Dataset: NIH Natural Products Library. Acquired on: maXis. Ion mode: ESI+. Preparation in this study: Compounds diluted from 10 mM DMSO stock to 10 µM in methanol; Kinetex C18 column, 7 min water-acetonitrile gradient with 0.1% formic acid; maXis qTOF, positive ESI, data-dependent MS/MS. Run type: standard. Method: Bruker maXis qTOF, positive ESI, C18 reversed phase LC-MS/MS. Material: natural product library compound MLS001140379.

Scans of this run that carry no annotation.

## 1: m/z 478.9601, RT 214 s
mass/charge	Relative
98.0597	0.36
126.0561	0.17
144.0655	0.17
154.0479	0.34
165.0163	0.22
167.9980	0.18
182.0681	0.31
221.0403	0.21
225.0372	0.17
238.0096	0.18
264.0844	0.20
269.3358	0.17
271.0582	0.19
286.0169	0.19
290.0739	0.19
291.9402	0.19
303.0421	0.37
303.8285	0.17
325.0414	0.19
329.0203	0.18
331.0886	0.19
340.0045	0.19
353.0164	0.22
358.0004	0.20
367.9939	0.31
374.1184	0.18
389.0509	0.18
416.0797	0.19
418.0857	0.17
444.0811	1.00
445.0842	0.50
446.0768	0.40
447.0966	0.38
462.0916	0.69
463.0980	0.52
464.0927	0.55

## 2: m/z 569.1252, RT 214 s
mass/charge	Relative
128.9303	0.95
289.0433	0.98
385.2367	1.00
414.9702	0.64
431.0361	0.93
465.7398	0.43
478.6711	0.11
485.8390	0.61
545.9694	0.52

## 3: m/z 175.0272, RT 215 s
mass/charge	Relative
103.0555	0.35
117.0574	1.00
124.9992	0.27
130.0656	0.32
132.0839	0.37
133.0900	0.45
134.0192	0.23
140.9568	0.37
148.0742	0.30
152.9453	0.27
158.0553	0.24

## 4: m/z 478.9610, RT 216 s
mass/charge	Relative
98.0601	0.61
121.0324	0.10
125.8952	0.10
154.0490	0.25
197.0021	0.24
197.0056	0.18
221.0319	0.13
222.0408	0.15
223.0287	0.21
229.0432	0.12
233.0402	0.13
235.0152	0.10
273.0305	0.14
275.0474	0.22
276.0195	0.13
285.0229	0.13
288.0087	0.20
301.0255	0.13
303.0393	0.38
317.0336	0.14
340.0173	0.12
343.0378	0.12
355.0290	0.19
370.0104	0.10
371.0341	0.23
373.0505	0.19
399.0277	0.10
400.0512	0.11
411.0505	0.20
426.0614	0.18
444.0834	0.85
445.0855	0.26
446.0837	0.24
462.0945	1.00
463.0970	0.19
464.0898	0.38

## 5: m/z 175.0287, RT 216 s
mass/charge	Relative
97.9677	0.30
103.0547	0.24
114.1079	0.25
116.0465	0.25
117.0600	0.30
128.0549	0.34
130.0680	0.42
131.0770	0.27
132.0792	1.00
135.0418	0.08
138.9647	0.16
158.0552	0.54
158.0952	0.23
159.0677	0.30

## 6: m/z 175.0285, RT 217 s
mass/charge	Relative
97.9538	0.29
103.0412	0.23
115.0495	0.27
117.0562	0.51
128.0503	0.24
130.0625	0.46
131.0665	0.33
132.0781	0.35
133.1036	0.28
134.0858	0.21
158.0632	1.00

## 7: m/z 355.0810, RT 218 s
mass/charge	Relative
97.8849	0.12
105.0714	0.13
115.8750	0.15
142.0693	0.15
143.0674	0.13
144.0799	1.00
145.0836	0.15
162.0890	0.07
180.1032	0.13
194.1021	0.14
198.1100	0.13
202.1107	0.11
210.1253	0.10
211.8628	0.11
212.0888	0.10
212.1185	0.10
214.1343	0.11
216.1135	0.08
218.1223	0.14
224.1212	0.10
226.1071	0.12
249.1317	0.15
262.1523	0.11
265.1578	0.05
267.1449	0.10
276.0797	0.16
291.1072	0.14
294.9400	0.10
297.0219	0.07
353.1809	0.13

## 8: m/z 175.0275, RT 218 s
mass/charge	Relative
102.0416	0.32
104.0498	0.25
115.0388	0.36
117.0585	1.00
130.0581	0.09
132.0804	0.64
138.0347	0.25
138.9498	0.31
158.0665	0.36
159.0927	0.24

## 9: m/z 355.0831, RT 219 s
mass/charge	Relative
95.0272	0.26
98.0484	0.26
105.9567	0.21
115.0346	0.32
117.0520	0.23
117.0686	0.42
120.0839	0.26
127.0545	0.36
136.0845	0.32
141.0842	0.28
143.0691	0.30
144.0237	0.30
144.0812	1.00
145.0478	0.27
145.0813	0.26
146.0948	0.23
154.1437	0.26
155.0519	0.19
171.9313	0.21
180.0792	0.31
180.1062	0.32
182.0959	0.24
194.1271	0.28
202.1050	0.26
212.1250	0.96
218.8902	0.36
224.1465	0.36
228.9260	0.26
245.1145	0.30
250.1034	0.29
251.0833	0.26
266.1537	0.19
302.9960	0.15
320.1597	0.22
335.1712	0.20
343.0104	0.23

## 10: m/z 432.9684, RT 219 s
mass/charge	Relative
144.0882	0.35
163.0559	0.29
202.1107	0.35
203.1139	0.38
220.0962	0.46
238.0615	0.35
238.1382	0.31
241.0897	0.27
255.0536	0.28
257.0664	0.27
261.9461	0.24
267.0636	0.29
268.1087	0.46
281.0724	0.31
283.0634	1.00
285.0706	0.28
287.8463	0.33
295.0681	0.39
304.8732	0.20
309.0611	0.12
310.0942	0.24
313.0685	0.63
314.0716	0.33
316.0845	0.42
323.0937	0.35
333.0793	0.32
333.1265	0.32
337.0759	0.40
339.0227	0.37
361.0832	0.21
373.2138	0.35
384.8378	0.16
395.1907	0.28

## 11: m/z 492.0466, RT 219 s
mass/charge	Relative
125.0301	0.68
147.0127	0.12
157.0483	0.55
164.0536	0.71
167.1038	1.00
183.0371	0.50
186.0735	0.82
189.0199	0.79
286.8679	0.61
292.9950	0.55
295.1589	0.61
295.2238	0.61
300.8726	0.86
307.0560	0.36
319.0424	0.70
322.8469	0.66
327.1309	0.66
346.4249	0.34
375.1542	0.77
395.0443	0.86
401.0242	0.50
413.2523	0.55
425.2207	0.46
429.1905	0.18
435.1775	0.38
447.6634	0.68
454.9102	0.30
460.0697	0.63
462.1810	0.48
476.1916	0.29
489.3146	0.48

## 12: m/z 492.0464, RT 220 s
mass/charge	Relative
98.0624	0.77
181.0128	0.95
185.1167	0.65
209.0884	0.74
211.1338	1.00
235.8988	0.49
258.8890	0.47
267.8909	0.26
291.0603	0.67
307.6952	0.28
307.9710	0.81
315.0916	0.51
317.0093	0.60
319.1390	0.72
333.7813	0.09
342.9300	0.77
375.8761	0.35
442.0685	0.42
444.0627	0.53
460.0663	0.60
462.1519	0.68
477.1746	0.47

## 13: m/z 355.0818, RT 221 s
mass/charge	Relative
143.0720	0.11
144.0804	1.00
145.0843	0.14
162.0915	0.05
212.1272	0.19

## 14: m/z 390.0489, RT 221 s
mass/charge	Relative
129.0638	1.00
149.0301	0.62
157.0811	0.83
208.9763	0.56
235.0773	0.77
249.8963	0.65
271.0995	0.81
318.9010	0.83
372.1772	0.38

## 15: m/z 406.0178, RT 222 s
mass/charge	Relative
107.0476	0.28
109.0252	0.43
120.8400	0.21
132.0200	0.25
133.0304	0.23
137.0174	0.20
137.0617	0.25
149.0229	0.19
163.0449	0.24
176.1141	0.23
191.0341	0.30
193.0544	1.00
194.0111	0.13
194.0538	0.29
233.0980	0.09
244.0910	0.24
256.8564	0.29
257.0957	0.26
291.8589	0.31
296.9849	0.05
323.2161	0.15
348.2023	0.19
392.1194	0.09

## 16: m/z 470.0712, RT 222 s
mass/charge	Relative
106.0409	0.49
113.9593	0.21
148.0744	0.50
174.9302	0.37
181.0824	1.00
182.0937	0.49
191.9816	0.23
245.1235	0.54
273.1247	0.93
273.2272	0.26
300.0005	0.32
301.1357	0.28
314.8832	0.32
318.8726	0.53
325.2337	0.26
355.1745	0.28
359.4332	0.24
403.1004	0.29
436.8866	0.05

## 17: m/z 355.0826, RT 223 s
mass/charge	Relative
117.0699	0.08
130.0656	0.06
143.0718	0.11
144.0810	1.00
145.0835	0.10
194.1180	0.06
212.1272	0.15
213.1297	0.05
224.1274	0.05

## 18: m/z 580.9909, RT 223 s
mass/charge	Relative
121.0216	0.28
147.0396	0.28
153.0182	0.77
154.0180	0.14
195.0297	0.53
203.0034	0.27
222.9047	0.30
225.0702	0.24
245.0464	0.29
273.0741	1.00
274.0696	0.28
277.0003	0.35
299.2321	0.52
300.8594	0.44
315.0774	0.25
340.0832	0.22
354.1024	0.28
359.8671	0.10
365.0963	0.34
377.8737	0.26
384.1205	0.25
388.9059	0.22
390.1669	0.28
394.2820	0.11
404.0558	0.41
435.6643	0.32
435.6934	0.18
454.9960	0.32
485.1727	0.31
488.3914	0.34
488.8270	0.06
489.0426	0.06
493.0119	0.32
501.1054	0.27
560.8678	0.14
565.2363	0.15

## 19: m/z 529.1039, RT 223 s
mass/charge	Relative
121.9693	0.06
136.1079	0.27
139.0024	0.24
140.0698	0.24
144.0763	0.42
163.0740	0.16
207.9848	0.24
208.0565	0.24
212.1312	0.16
213.9746	0.14
217.0365	0.13
242.8580	0.23
291.1486	0.20
294.1501	0.25
295.2039	0.30
308.1562	0.15
338.8731	0.13
347.1371	0.16
355.2001	1.00
356.1990	0.55
382.2660	0.11
429.0264	0.10
432.1817	0.24
526.2941	0.13

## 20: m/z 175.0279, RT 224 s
mass/charge	Relative
102.0519	0.12
103.0529	0.29
103.1182	0.05
104.0622	0.06
115.0434	0.11
117.0579	1.00
118.0622	0.11
119.0569	0.10
128.0527	0.33
130.0652	0.65
131.0720	0.31
132.0291	0.08
132.0808	0.51
132.1069	0.04
134.0631	0.11
135.0628	0.10
139.9521	0.15
143.0773	0.13
145.0745	0.11
156.1943	0.15
156.9580	0.18
158.0613	0.57
159.0629	0.10

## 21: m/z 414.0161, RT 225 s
mass/charge	Relative
100.0313	0.15
136.0453	0.34
146.0782	0.43
184.9895	0.37
189.0477	0.30
205.0731	0.33
220.0961	1.00
221.1024	0.54
222.9731	0.34
232.9643	0.38
233.0889	0.09
233.1562	0.37
236.0579	0.48
240.8863	0.58
251.1280	0.35
253.0904	0.52
291.0774	0.49
296.0629	0.33
303.2011	0.32
321.1226	0.24
322.8726	0.33
323.0804	0.45
334.0741	0.41
339.0711	0.34
352.9686	0.36
353.1032	0.62
358.2210	0.05
367.1033	0.21
372.2617	0.45

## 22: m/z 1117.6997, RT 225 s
mass/charge	Relative
129.0480	0.20
156.9539	0.18
197.0679	1.00
198.0705	0.19
199.1258	0.16
202.0857	0.27
210.0941	0.11
243.9293	0.07
293.1626	0.26
304.9434	0.23
434.0789	0.12
443.1280	0.20
466.0538	0.15
492.2080	0.25
520.1968	0.16
565.7381	0.08
665.6405	0.20
687.9977	0.25
747.8668	0.07
747.9213	0.14
748.0845	0.12
748.4548	0.10
748.6290	0.10
758.9073	0.07
773.6725	0.33
784.9402	0.13
799.0043	0.15
827.4784	0.16
870.8513	0.20
918.2236	0.16
943.9849	0.19
944.9955	0.18
961.5068	0.16
1013.9067	0.14

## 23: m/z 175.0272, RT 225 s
mass/charge	Relative
102.0437	0.11
103.0529	0.19
104.0052	0.08
104.0621	0.11
105.0690	0.06
117.0563	1.00
117.9323	0.16
118.0611	0.37
120.9558	0.06
121.0850	0.08
125.0058	0.10
130.0196	0.16
130.0619	0.30
131.0704	0.12
132.0790	0.32
148.9400	0.15
154.9529	0.15
156.9603	0.16
157.0210	0.12
158.0577	0.43
159.0577	0.08
164.9651	0.16

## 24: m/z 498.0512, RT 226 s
mass/charge	Relative
100.0590	0.13
130.0650	0.14
132.0472	0.15
133.0509	0.14
146.0606	0.25
147.0611	0.12
162.0917	0.12
175.9185	0.19
185.0922	0.14
189.1034	0.12
190.1052	0.13
202.0769	0.11
217.0961	0.66
217.9903	0.12
218.1003	0.28
218.9346	0.12
228.0538	0.16
234.2325	0.11
235.1117	0.37
240.1174	0.13
250.0470	0.10
259.0938	0.12
271.8796	0.11
272.1383	1.00
273.1404	0.31
274.1446	0.18
293.8987	0.12
327.1384	0.13
343.0255	0.12
359.2440	0.11
367.1600	0.12
377.0226	0.13
396.2481	0.11
421.0534	0.16
439.0186	0.11
442.0388	0.12

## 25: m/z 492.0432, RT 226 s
mass/charge	Relative
130.8994	0.30
145.9674	0.50
161.0393	0.43
190.0887	0.60
206.8981	0.37
215.0996	0.67
223.0709	0.37
239.1121	0.43
241.0744	0.73
261.9367	0.43
266.1767	0.49
270.1366	0.37
274.7290	0.48
303.1176	0.58
305.1376	0.42
306.9377	0.52
311.1889	0.46
312.1276	0.48
321.0830	0.43
331.2550	0.49
332.1359	0.54
360.8226	0.44
394.8469	0.48
430.1781	0.39
431.0814	0.33
446.1701	0.43
448.1885	0.54
457.2018	0.58
458.1809	0.39
459.1996	0.40
460.1854	0.46
462.1731	0.44
463.1917	0.55
476.1790	1.00
477.1784	0.48
482.4711	0.61

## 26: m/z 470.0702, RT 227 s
mass/charge	Relative
122.0615	0.08
124.0552	0.06
136.0474	0.08
137.0614	0.22
146.0612	0.11
148.0548	0.09
148.0790	0.13
158.9673	0.07
159.1280	0.11
167.0345	0.09
172.0776	0.11
173.0738	0.08
176.1640	0.09
177.1110	0.07
180.1648	0.07
181.0846	1.00
182.0887	0.09
183.0865	0.08
189.0994	0.10
190.8358	0.07
191.1163	0.24
192.8150	0.09
192.9173	0.08
245.1260	0.27
246.1382	0.10
247.0723	0.08
273.0425	0.07
273.1216	0.42
274.1279	0.15
276.1394	0.08
279.1174	0.09
282.8271	0.08
285.1212	0.06
304.8456	0.08
390.8507	0.07
459.2678	0.09

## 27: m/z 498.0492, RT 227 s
mass/charge	Relative
149.0761	0.15
158.0577	0.14
160.0691	0.18
168.2198	0.22
174.0597	0.13
174.0938	0.13
189.0063	0.15
189.1003	0.17
204.0622	0.16
217.0923	0.42
221.0304	0.12
222.1118	0.13
226.1761	0.18
234.9107	0.22
235.1056	0.26
259.8824	0.12
272.1397	1.00
273.1377	0.13
274.0334	0.12
274.1454	0.16
278.8946	0.13
290.0625	0.12
308.0964	0.12
320.1387	0.12
324.9353	0.13
327.1311	0.18
348.1461	0.12
349.1420	0.12
395.0286	0.15
419.0382	0.15
421.0125	0.15
421.0696	0.17
431.0937	0.14
466.0599	0.17
484.0900	0.13
485.0888	0.12

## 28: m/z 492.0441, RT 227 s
mass/charge	Relative
130.8925	0.69
149.9400	0.59
170.8371	0.78
184.0700	0.84
188.0471	0.71
211.1307	0.94
212.0919	0.33
230.0417	0.35
230.8938	0.74
231.0874	0.71
242.2501	0.47
245.0399	0.45
246.0659	0.76
307.1190	0.55
312.1375	0.45
332.9016	0.67
334.0719	0.71
336.1705	0.51
341.9094	0.57
359.1232	0.59
371.1560	0.53
382.8338	0.45
402.3887	0.59
421.1635	0.73
427.1316	0.67
430.1520	0.35
435.0865	0.53
448.1848	0.78
457.2099	0.45
458.1637	0.76
458.2276	0.74
462.1671	1.00
467.7518	0.43
476.1876	0.59
477.2054	0.82
483.2626	0.35

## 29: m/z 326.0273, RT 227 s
mass/charge	Relative
110.0896	0.10
119.0468	0.19
128.9845	0.09
148.0717	0.10
149.0591	0.20
151.0717	0.10
158.1053	0.10
174.0528	0.11
175.0694	0.11
176.0707	1.00
176.1270	0.15
177.0753	0.23
178.0757	0.10
179.9031	0.15
196.0871	0.13
196.9856	0.08
211.0237	0.08
221.0926	0.12
243.0096	0.18
277.7756	0.10
279.0442	0.09
282.8707	0.07
285.1078	0.12
292.8181	0.12
294.0898	0.13
294.1171	0.12
295.1223	0.13
311.1046	0.14
315.1724	0.11

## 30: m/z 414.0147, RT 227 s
mass/charge	Relative
121.0652	0.34
122.8544	0.47
173.0761	0.40
175.0615	0.28
179.0685	0.26
190.8551	0.37
205.0697	0.87
206.0778	0.30
206.1055	0.34
211.2232	0.28
219.0907	0.25
220.0956	1.00
221.0945	0.41
234.9153	0.47
265.0543	0.41
272.8781	0.38
280.0625	0.26
283.0883	0.37
293.0906	0.28
297.0804	0.57
302.8980	0.34
303.0791	0.30
305.0472	0.33
306.0494	0.30
313.3871	0.32
323.0883	0.44
324.0964	0.27
337.0550	0.39
337.2040	0.29
338.0781	0.42
338.4075	0.42
339.0669	0.30
353.1045	0.51
354.0982	0.38
364.7384	0.26
379.2324	0.26
